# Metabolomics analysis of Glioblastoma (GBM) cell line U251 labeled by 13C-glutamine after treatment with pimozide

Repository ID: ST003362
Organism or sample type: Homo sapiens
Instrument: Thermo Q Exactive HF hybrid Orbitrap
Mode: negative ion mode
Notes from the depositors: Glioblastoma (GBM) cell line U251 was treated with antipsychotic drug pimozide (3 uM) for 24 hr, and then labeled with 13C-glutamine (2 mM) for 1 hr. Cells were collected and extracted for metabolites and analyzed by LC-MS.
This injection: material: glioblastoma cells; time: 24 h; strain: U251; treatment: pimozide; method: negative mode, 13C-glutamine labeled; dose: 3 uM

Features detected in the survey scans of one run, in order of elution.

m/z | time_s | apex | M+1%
684.217 | 77 | 2.3e5 | -
817.085 | 77 | 2.0e5 | -
240.002 | 78 | 1.2e6 | -
208.084 | 78 | 8.9e5 | -
116.072 | 78 | 8.8e5 | -
159.078 | 78 | 7.4e5 | -
196.038 | 78 | 6.4e5 | -
163.025 | 78 | 6.1e5 | -
220.017 | 78 | 5.6e5 | -
210.991 | 78 | 3.6e5 | -
241.999 | 78 | 3.5e5 | -
260.088 | 78 | 3.4e5 | -
291.083 | 78 | 3.3e5 | -
719.582 | 78 | 2.6e5 | -
69.839 | 78 | 2.3e5 | -
724.071 | 78 | 2.0e5 | -
90.019 | 78 | 2.0e5 | -
753.567 | 78 | 1.7e5 | -
693.591 | 78 | 7.9e5 | 46
70.063 | 78 | 5.3e5 | -
70.636 | 78 | 4.7e5 | -
658.538 | 78 | 3.7e5 | -
258.038 | 78 | 3.2e5 | -
198.036 | 78 | 2.2e5 | -
701.912 | 78 | 2.1e5 | -
665.021 | 78 | 3.5e5 | -
637.045 | 78 | 2.2e5 | -
752.551 | 78 | 2.0e5 | -
280.020 | 78 | 2.2e5 | -
165.040 | 78 | 2.2e5 | -
723.570 | 78 | 2.9e5 | -
657.035 | 78 | 1.4e6 | 39
726.032 | 78 | 6.4e5 | -
636.045 | 78 | 6.0e5 | 40
633.034 | 78 | 2.6e5 | -
147.030 | 78 | 2.6e5 | -
216.099 | 78 | 2.0e5 | -
234.015 | 78 | 1.0e6 | -
644.030 | 78 | 8.2e5 | 20
658.035 | 78 | 7.7e5 | -
222.044 | 78 | 7.0e5 | -
743.973 | 78 | 4.8e5 | 37
748.016 | 78 | 4.7e5 | -
696.042 | 78 | 2.7e5 | -
688.533 | 78 | 2.3e5 | -
666.022 | 78 | 2.0e5 | -
153.346 | 78 | 1.7e5 | -
228.010 | 79 | 1.5e6 | 13
701.989 | 79 | 3.2e5 | -
686.517 | 79 | 2.5e5 | 41
715.994 | 79 | 1.9e5 | -
703.989 | 79 | 1.8e5 | -
237.061 | 79 | 2.9e5 | -
279.121 | 79 | 3.4e5 | -
167.989 | 79 | 2.6e5 | -
714.995 | 79 | 1.7e5 | -
225.061 | 79 | 5.7e5 | -
284.137 | 79 | 4.4e5 | -
202.072 | 79 | 2.0e5 | -
297.960 | 79 | 2.8e5 | -
251.988 | 79 | 2.5e5 | -
200.000 | 79 | 2.2e5 | -
159.860 | 79 | 1.8e5 | -
157.863 | 79 | 3.1e5 | -
173.039 | 79 | 2.2e5 | -
299.098 | 79 | 2.1e5 | -
255.976 | 79 | 1.8e5 | -
189.971 | 80 | 3.7e5 | -
255.996 | 80 | 3.7e5 | -
236.012 | 80 | 3.0e5 | -
307.951 | 80 | 1.7e5 | -
191.105 | 80 | 1.2e6 | -
171.043 | 80 | 9.3e5 | -
299.957 | 80 | 2.0e5 | -
249.992 | 80 | 6.2e5 | -
330.801 | 80 | 4.5e5 | -
158.882 | 80 | 1.9e5 | -
346.775 | 80 | 1.7e5 | -
181.072 | 80 | 2.4e5 | -
292.854 | 80 | 1.7e5 | -
324.762 | 80 | 3.2e5 | -
190.928 | 80 | 3.0e5 | -
386.715 | 80 | 2.2e5 | -
224.819 | 80 | 1.9e5 | -
166.860 | 80 | 1.8e5 | -
216.881 | 80 | 1.7e5 | -
270.797 | 80 | 1.7e6 | -
266.803 | 80 | 1.5e6 | -
208.845 | 80 | 1.2e6 | -
326.759 | 80 | 5.8e5 | -
286.771 | 80 | 4.0e5 | -
209.834 | 80 | 3.2e5 | -
233.000 | 80 | 3.1e5 | -
271.021 | 80 | 2.5e5 | -
203.799 | 80 | 2.4e5 | -
276.833 | 80 | 2.4e5 | -
330.753 | 80 | 2.3e5 | -
327.943 | 80 | 2.2e5 | -
234.869 | 80 | 2.2e5 | -
384.718 | 80 | 2.0e5 | -
193.815 | 80 | 1.3e6 | -
210.842 | 80 | 1.3e6 | -
275.053 | 80 | 8.9e5 | -
205.840 | 80 | 8.7e5 | -
212.839 | 80 | 6.5e5 | -
284.774 | 80 | 6.4e5 | -
270.845 | 80 | 5.5e5 | -
272.842 | 80 | 5.2e5 | -
180.900 | 80 | 3.9e5 | -
125.873 | 80 | 3.8e5 | -
282.777 | 80 | 3.8e5 | -
200.805 | 80 | 3.2e5 | -
325.947 | 80 | 3.1e5 | -
277.051 | 80 | 2.6e5 | -
278.829 | 80 | 2.5e5 | -
290.958 | 80 | 2.2e5 | -
250.860 | 80 | 2.2e5 | -
228.903 | 80 | 2.1e5 | -
342.733 | 80 | 2.0e5 | -
344.730 | 80 | 1.8e5 | -
179.841 | 80 | 1.8e5 | -
288.769 | 80 | 1.7e5 | -
207.837 | 81 | 8.2e5 | -
272.794 | 81 | 5.3e5 | -
225.986 | 81 | 5.1e5 | 10
160.915 | 81 | 2.6e5 | -
127.870 | 81 | 2.6e5 | -
332.798 | 81 | 2.3e5 | -
162.912 | 81 | 2.0e5 | -
289.969 | 81 | 1.9e5 | -
248.863 | 81 | 1.9e5 | -
220.871 | 81 | 2.9e5 | -
288.961 | 81 | 2.7e5 | -
218.874 | 81 | 2.6e5 | -
226.816 | 81 | 2.5e5 | -
328.756 | 81 | 4.1e5 | -
328.804 | 81 | 3.0e5 | -
265.995 | 81 | 2.8e5 | -
168.858 | 81 | 1.9e5 | -
578.013 | 81 | 3.7e5 | -
589.004 | 81 | 2.5e5 | -
83.025 | 81 | 1.8e5 | -
360.970 | 81 | 3.7e5 | -
258.005 | 81 | 1.9e5 | -
154.919 | 81 | 3.5e5 | -
475.124 | 81 | 2.5e5 | -
219.050 | 81 | 2.0e5 | -
215.010 | 82 | 4.1e5 | -
145.014 | 82 | 3.9e5 | -
219.999 | 82 | 2.2e5 | -
238.931 | 82 | 2.1e5 | -
465.981 | 82 | 4.5e5 | -
198.017 | 82 | 1.3e6 | 5
335.050 | 82 | 7.8e5 | 10
503.959 | 82 | 5.6e5 | -
625.885 | 82 | 1.8e5 | -
845.357 | 82 | 1.8e5 | -
587.922 | 82 | 8.7e5 | -
247.093 | 82 | 4.7e5 | -
65.772 | 82 | 4.4e5 | -
66.292 | 82 | 4.0e5 | -
667.866 | 82 | 3.2e5 | -
172.831 | 82 | 3.0e5 | -
538.438 | 82 | 2.7e5 | -
623.885 | 82 | 2.4e5 | -
869.710 | 82 | 1.8e5 | -
264.100 | 82 | 1.7e5 | -
233.077 | 82 | 1.1e6 | -
261.072 | 82 | 7.1e5 | 7
210.992 | 82 | 3.8e5 | -
80.975 | 82 | 3.3e5 | -
515.963 | 82 | 3.1e5 | -
143.046 | 82 | 3.0e5 | -
230.007 | 82 | 2.7e5 | -
213.010 | 82 | 2.7e5 | -
168.836 | 82 | 2.6e5 | -
562.903 | 82 | 2.5e5 | -
243.062 | 82 | 2.4e5 | -
508.924 | 82 | 1.9e5 | -
222.099 | 82 | 1.8e5 | -
252.110 | 82 | 1.8e5 | -
135.030 | 82 | 1.5e6 | -
61.988 | 82 | 1.4e6 | -
152.986 | 82 | 1.0e6 | -
149.046 | 82 | 7.7e5 | -
170.833 | 82 | 3.9e5 | -
233.025 | 82 | 3.5e5 | -
66.084 | 82 | 3.4e5 | -
129.019 | 82 | 3.1e5 | -
165.040 | 82 | 2.7e5 | -
63.171 | 82 | 2.0e5 | -
147.030 | 82 | 1.0e6 | -
193.036 | 82 | 3.3e5 | -
263.097 | 83 | 1.2e6 | -
516.457 | 83 | 9.6e5 | -
521.434 | 83 | 2.3e5 | -
189.088 | 83 | 5.9e5 | -
207.015 | 83 | 4.4e5 | -
136.991 | 83 | 3.7e5 | -
770.093 | 83 | 3.4e5 | -
660.024 | 83 | 3.1e5 | 47
149.987 | 83 | 2.2e5 | -
671.015 | 83 | 1.7e5 | -
168.981 | 83 | 3.1e5 | -
533.448 | 83 | 2.4e5 | -
240.036 | 83 | 1.7e5 | -
487.978 | 83 | 4.6e5 | -
554.931 | 83 | 3.9e5 | -
418.111 | 83 | 2.5e5 | -
237.061 | 83 | 1.6e6 | -
338.988 | 83 | 1.1e6 | -
625.946 | 83 | 1.1e6 | -
168.991 | 83 | 8.6e5 | -
485.971 | 83 | 5.9e5 | 11
595.886 | 83 | 3.1e5 | -
516.963 | 83 | 3.1e5 | -
792.961 | 83 | 2.4e5 | -
529.473 | 83 | 2.0e5 | -
229.012 | 83 | 1.9e5 | -
240.977 | 83 | 1.8e5 | -
194.029 | 83 | 1.7e5 | -
88.988 | 83 | 1.0e6 | -
275.017 | 83 | 9.0e5 | 8
166.975 | 83 | 8.0e5 | -
344.075 | 83 | 7.2e5 | 17
550.451 | 83 | 5.5e5 | -
426.021 | 83 | 3.8e5 | -
252.054 | 83 | 3.1e5 | -
547.450 | 83 | 2.9e5 | -
287.052 | 83 | 2.6e5 | -
544.440 | 83 | 2.2e5 | -
264.951 | 83 | 2.0e5 | -
509.417 | 83 | 2.0e5 | -
781.969 | 83 | 1.7e5 | -
539.462 | 83 | 1.2e6 | 33
546.947 | 83 | 9.7e5 | -
532.948 | 83 | 7.8e5 | 20
527.447 | 83 | 5.6e5 | -
391.050 | 83 | 5.0e5 | -
176.936 | 83 | 4.9e5 | -
781.466 | 83 | 4.3e5 | -
803.950 | 83 | 2.1e5 | -
800.448 | 83 | 1.8e5 | -
593.503 | 83 | 1.7e5 | -
566.050 | 83 | 1.7e5 | -
386.033 | 84 | 7.5e5 | 10
792.458 | 84 | 6.6e5 | -
447.063 | 84 | 6.2e5 | -
511.005 | 84 | 5.1e5 | 28
212.023 | 84 | 4.5e5 | -
536.458 | 84 | 3.9e5 | 56
579.024 | 84 | 3.9e5 | -
253.049 | 84 | 3.5e5 | -
565.927 | 84 | 3.1e5 | -
521.981 | 84 | 3.0e5 | -
152.996 | 84 | 2.9e5 | -
603.964 | 84 | 2.7e5 | -
451.121 | 84 | 2.2e5 | -
811.436 | 84 | 2.0e5 | -
535.956 | 84 | 1.3e6 | -
587.928 | 84 | 8.8e5 | -
803.448 | 84 | 4.7e5 | 16
520.929 | 84 | 4.4e5 | -
576.959 | 84 | 3.2e5 | -
123.879 | 84 | 2.7e5 | -
279.450 | 84 | 2.3e5 | -
825.434 | 84 | 1.8e5 | -
299.037 | 84 | 4.6e5 | -
814.442 | 84 | 3.2e5 | -
498.506 | 84 | 2.0e5 | -
578.931 | 84 | 5.9e5 | -
179.056 | 84 | 3.8e5 | -
138.971 | 84 | 2.1e5 | -
171.006 | 84 | 2.0e5 | -
235.039 | 84 | 1.9e5 | -
160.044 | 84 | 1.9e5 | -
741.014 | 84 | 1.8e5 | -
134.047 | 84 | 8.3e5 | -
557.940 | 84 | 5.8e5 | -
452.079 | 84 | 4.5e5 | -
595.953 | 84 | 2.3e5 | -
547.948 | 84 | 1.8e5 | -
221.030 | 84 | 1.7e5 | -
607.910 | 84 | 1.5e6 | 17
598.939 | 84 | 4.2e5 | -
258.074 | 84 | 3.0e5 | -
579.434 | 84 | 1.7e5 | -
204.033 | 84 | 1.7e5 | -
606.923 | 84 | 1.7e5 | -
601.903 | 85 | 4.5e5 | 16
579.930 | 85 | 2.8e5 | -
102.020 | 85 | 2.8e5 | -
588.449 | 85 | 1.7e5 | -
475.122 | 85 | 1.7e5 | -
647.929 | 85 | 6.5e5 | -
129.200 | 85 | 2.4e5 | -
478.124 | 85 | 2.0e5 | -
280.049 | 85 | 1.9e5 | -
532.444 | 85 | 6.0e5 | -
543.435 | 85 | 3.6e5 | -
143.046 | 85 | 2.1e5 | -
163.025 | 85 | 1.2e6 | 5
357.103 | 85 | 3.4e5 | -
88.012 | 85 | 2.9e5 | -
284.138 | 85 | 2.8e5 | -
274.104 | 86 | 7.1e5 | 8
609.908 | 86 | 4.2e5 | -
669.911 | 86 | 1.8e5 | -
90.019 | 86 | 2.8e5 | -
665.868 | 86 | 3.8e5 | -
105.019 | 86 | 7.8e5 | -
140.996 | 86 | 4.1e5 | -
65.772 | 86 | 2.6e5 | -
66.292 | 86 | 2.3e5 | -
173.045 | 87 | 1.9e5 | -
381.043 | 87 | 2.8e5 | -
144.967 | 87 | 6.2e5 | -
208.845 | 87 | 4.3e5 | -
247.976 | 87 | 3.2e5 | -
272.842 | 87 | 2.9e5 | -
366.057 | 87 | 2.4e5 | -
328.756 | 87 | 2.2e5 | -
272.795 | 87 | 2.1e5 | -
136.918 | 87 | 2.0e5 | -
219.050 | 87 | 1.9e5 | -
282.777 | 87 | 1.8e5 | -
218.066 | 87 | 1.7e5 | -
146.028 | 87 | 3.1e5 | -
228.903 | 87 | 2.4e5 | -
286.772 | 87 | 2.0e5 | -
154.062 | 87 | 1.9e5 | -
169.999 | 87 | 1.7e5 | -
170.944 | 87 | 3.4e5 | -
154.996 | 87 | 3.1e5 | -
284.774 | 87 | 2.9e5 | -
146.964 | 87 | 2.0e5 | -
233.000 | 87 | 1.7e5 | -
268.800 | 87 | 1.0e6 | -
270.797 | 87 | 6.7e5 | -
283.054 | 87 | 3.0e5 | -
238.931 | 87 | 2.5e5 | -
219.062 | 87 | 2.2e5 | -
267.988 | 87 | 2.0e5 | -
220.871 | 87 | 2.0e5 | -
158.847 | 88 | 1.7e6 | -
154.881 | 88 | 4.5e5 | -
212.839 | 88 | 3.2e5 | -
270.845 | 88 | 2.8e5 | -
326.759 | 88 | 2.8e5 | -
119.947 | 88 | 2.3e5 | -
350.860 | 88 | 1.8e5 | -
286.861 | 88 | 1.7e5 | -
247.093 | 88 | 1.4e6 | 12
266.803 | 88 | 6.4e5 | -
210.842 | 88 | 6.1e5 | -
164.957 | 88 | 5.7e5 | -
193.084 | 88 | 2.9e5 | -
198.808 | 88 | 2.1e5 | -
252.110 | 88 | 2.0e5 | -
352.856 | 88 | 1.7e5 | -
166.833 | 88 | 9.0e5 | -
205.840 | 88 | 6.0e5 | -
207.836 | 88 | 5.3e5 | -
193.815 | 88 | 5.0e5 | -
278.829 | 88 | 2.3e5 | -
218.874 | 88 | 2.2e5 | -
176.009 | 88 | 1.7e5 | -
296.890 | 88 | 1.7e5 | -
125.873 | 88 | 2.4e5 | -
161.842 | 88 | 6.6e5 | -
276.832 | 88 | 2.0e5 | -
377.085 | 88 | 6.4e5 | 8
387.114 | 88 | 1.7e5 | -
209.834 | 88 | 1.7e5 | -
304.115 | 89 | 8.4e5 | -
229.082 | 89 | 3.3e5 | -
248.960 | 89 | 2.0e5 | -
164.019 | 89 | 2.0e5 | -
221.978 | 89 | 1.9e5 | -
219.981 | 89 | 5.2e5 | -
230.009 | 89 | 2.1e5 | -
135.040 | 89 | 6.6e5 | -
178.046 | 90 | 1.0e6 | -
194.997 | 90 | 4.4e5 | -
557.948 | 90 | 3.1e5 | -
546.957 | 90 | 4.8e5 | 11
243.026 | 90 | 1.8e5 | -
535.966 | 90 | 7.9e5 | 15
601.923 | 90 | 6.0e5 | -
232.994 | 90 | 3.3e5 | -
623.905 | 90 | 2.6e5 | -
565.947 | 90 | 5.0e5 | -
237.008 | 90 | 2.9e5 | -
386.015 | 90 | 2.9e5 | -
554.953 | 90 | 2.5e5 | -
603.919 | 90 | 2.5e5 | -
536.468 | 90 | 2.5e5 | 47
169.062 | 90 | 1.9e5 | -
523.989 | 91 | 6.2e5 | -
279.034 | 91 | 3.5e5 | -
